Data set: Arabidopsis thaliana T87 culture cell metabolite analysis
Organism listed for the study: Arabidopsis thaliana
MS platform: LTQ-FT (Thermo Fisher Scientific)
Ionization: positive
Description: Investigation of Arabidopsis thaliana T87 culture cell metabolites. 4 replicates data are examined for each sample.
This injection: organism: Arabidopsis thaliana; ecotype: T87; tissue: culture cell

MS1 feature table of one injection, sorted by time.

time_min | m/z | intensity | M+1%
40.53 | 329.685 | 3.3e4 | -
40.53 | 329.679 | 2.8e4 | -
40.53 | 456.919 | 2.2e4 | 82
40.53 | 219.787 | 1.8e4 | -
40.53 | 1353.915 | 1.7e4 | -
40.54 | 1191.693 | 4.5e4 | 77
40.54 | 667.867 | 4.4e4 | 66
40.54 | 697.353 | 4.0e4 | -
40.54 | 451.256 | 3.4e4 | 55
40.54 | 329.678 | 2.8e4 | -
40.54 | 1376.788 | 2.8e4 | -
40.54 | 233.118 | 1.7e4 | -
40.54 | 696.329 | 1.6e4 | -
40.54 | 1371.880 | 1.4e4 | -
40.56 | 225.794 | 5.5e4 | 37
40.56 | 1381.708 | 5.1e4 | -
40.56 | 225.791 | 4.6e4 | 41
40.56 | 1398.805 | 4.3e4 | -
40.56 | 451.246 | 4.0e4 | 73
40.56 | 687.849 | 2.6e4 | 71
40.56 | 686.402 | 2.1e4 | -
40.56 | 685.866 | 1.9e4 | -
40.56 | 1375.831 | 1.9e4 | -
40.56 | 226.126 | 1.8e4 | -
40.56 | 694.458 | 1.7e4 | -
40.56 | 248.656 | 1.6e4 | -
40.56 | 226.124 | 1.5e4 | -
40.56 | 723.416 | 1.5e4 | -
40.57 | 347.196 | 5.1e4 | 47
40.57 | 225.792 | 4.9e4 | 42
40.57 | 1391.703 | 4.6e4 | -
40.57 | 676.860 | 4.5e4 | 39
40.57 | 497.301 | 3.2e4 | -
40.57 | 697.410 | 2.6e4 | -
40.57 | 347.706 | 2.3e4 | -
40.57 | 688.377 | 2.0e4 | -
40.57 | 219.791 | 1.8e4 | -
40.57 | 1353.976 | 1.6e4 | -
40.57 | 231.800 | 9.7e3 | -
40.59 | 1042.517 | 4.5e4 | 110
